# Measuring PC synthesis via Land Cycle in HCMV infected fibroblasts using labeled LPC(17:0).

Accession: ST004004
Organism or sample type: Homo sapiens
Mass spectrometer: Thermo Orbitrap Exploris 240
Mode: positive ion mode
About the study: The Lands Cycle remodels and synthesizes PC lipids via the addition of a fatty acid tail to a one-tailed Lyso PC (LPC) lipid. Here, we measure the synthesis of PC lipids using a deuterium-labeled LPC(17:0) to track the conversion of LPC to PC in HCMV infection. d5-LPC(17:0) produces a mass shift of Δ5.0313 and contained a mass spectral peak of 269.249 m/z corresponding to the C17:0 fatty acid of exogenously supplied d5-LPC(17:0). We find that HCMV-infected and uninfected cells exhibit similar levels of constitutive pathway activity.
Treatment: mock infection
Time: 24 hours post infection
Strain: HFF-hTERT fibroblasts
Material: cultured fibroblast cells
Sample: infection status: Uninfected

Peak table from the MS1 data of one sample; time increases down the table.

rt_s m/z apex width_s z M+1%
1194 904.8315 6.0e4 23 - -
1197 726.4358 4.8e4 111 - -
1198 878.8178 5.3e4 18 - -
1199 703.4029 4.6e4 14 - -
1201 962.9089 6.6e4 62 - -
1205 285.1539 5.7e4 201 - -
1206 878.8156 7.2e4 30 - -
1207 490.3162 7.2e4 213 - -
1208 685.6164 1.3e5 289 1 24
1209 414.2638 4.7e4 30 - -
1210 415.2728 4.7e4 126 - -
1211 630.5572 5.0e4 23 - -
1213 526.4312 5.0e4 43 - -
1213 341.1746 5.0e4 21 - -
1215 904.8309 5.7e4 24 - -
1217 626.2329 5.6e4 30 - -
1222 472.2174 9.8e4 109 - -
1226 447.3468 4.8e4 58 - -
1228 608.4367 5.2e4 56 - -
1228 752.3995 4.6e4 48 - -
1233 495.2716 4.8e4 27 - -
1237 364.1600 5.0e4 197 - -
1239 528.4107 1.9e5 462 - -
1239 904.8306 5.4e4 5 - -
1242 526.4313 5.1e4 22 - -
1243 485.3877 5.5e4 69 - -
1245 904.8304 4.5e4 10 - -
1245 393.2912 8.5e4 115 - -
1247 878.8166 5.7e4 17 - -
1253 517.3352 4.6e4 25 - -
1259 904.8310 6.5e4 25 - -
1259 363.1566 1.6e5 565 - -
1259 420.2462 5.5e4 11 - -
1260 507.3654 9.4e4 222 1 33
1261 414.2695 2.6e5 575 - -
1261 449.1546 5.0e4 51 - -
1261 663.4957 4.6e4 158 - -
1268 536.4001 1.4e5 426 - -
1269 426.3425 5.7e4 48 - -
1269 521.4393 5.0e4 60 3 81
1271 962.9088 5.3e4 45 - -
1274 593.4658 6.0e4 41 - -
1278 596.3580 4.9e4 106 - -
1279 762.2166 4.7e4 34 - -
1282 450.3577 2.7e5 479 - -
1282 399.3379 4.6e4 76 - -
1284 718.5305 8.9e4 36 - -
1287 572.4366 2.0e5 493 - -
1287 835.2376 4.6e4 116 - -
1291 904.8315 5.6e4 31 - -
1292 838.7845 4.6e4 65 - -
1293 302.3052 6.7e4 65 - -
1295 401.1845 7.5e4 33 - -
1296 543.4295 6.2e4 83 - -
1296 258.2701 7.5e4 16 - -
1302 513.8425 7.4e4 61 - -
1302 878.8163 6.4e4 12 - -
1304 880.7430 4.5e4 42 - -
1305 904.8325 6.1e4 9 - -
1306 704.5150 1.1e5 67 - -
1306 646.4733 8.2e4 13 - -
1307 630.4783 1.6e5 360 - -
1307 454.3738 1.1e5 447 - -
1307 435.3217 9.8e4 9 - -
1307 445.2697 7.4e4 9 - -
1307 748.5411 6.1e4 39 - -
1307 557.4524 5.3e4 10 - -
1307 463.2804 5.1e4 11 - -
1307 942.8471 5.0e4 30 - -
1307 493.2697 4.8e4 10 - -
1307 690.4992 4.8e4 32 - -
1308 613.5145 8.9e4 6 - -
1308 209.2012 8.0e4 76 - -
1308 585.4838 7.7e4 10 - -
1308 641.5458 5.5e4 6 - -
1309 310.0085 1.1e5 8 - -
1309 446.2901 7.2e4 7 - -
1309 476.3065 6.3e4 5 - -
1309 594.2619 4.7e4 40 - -
1309 876.5301 4.7e4 6 - -
1310 564.3590 1.5e5 5 1 25
1310 760.5843 1.4e5 6 1 48
1310 520.3329 1.2e5 5 - -
1310 774.6001 1.0e5 4 - -
1310 779.6314 8.2e4 6 - -
1310 786.6003 7.9e4 6 - -
1310 543.3401 6.3e4 3 2 79
1310 608.4370 6.1e4 20 - -
1310 920.5562 5.9e4 5 1 77
1310 295.9564 2.0e5 10 - -
1310 587.3664 9.8e4 7 2 64
1310 565.3532 7.0e4 5 2 79
1310 617.3844 5.9e4 5 2 63
1310 639.3975 5.6e4 4 - -
1310 917.6981 4.7e4 22 - -
1310 923.7450 4.6e4 12 1 50
1311 445.2333 2.0e5 7 1 30
1311 608.3853 1.2e5 5 - -
1311 635.4647 9.8e4 17 1 47
1311 609.3794 8.1e4 9 2 68
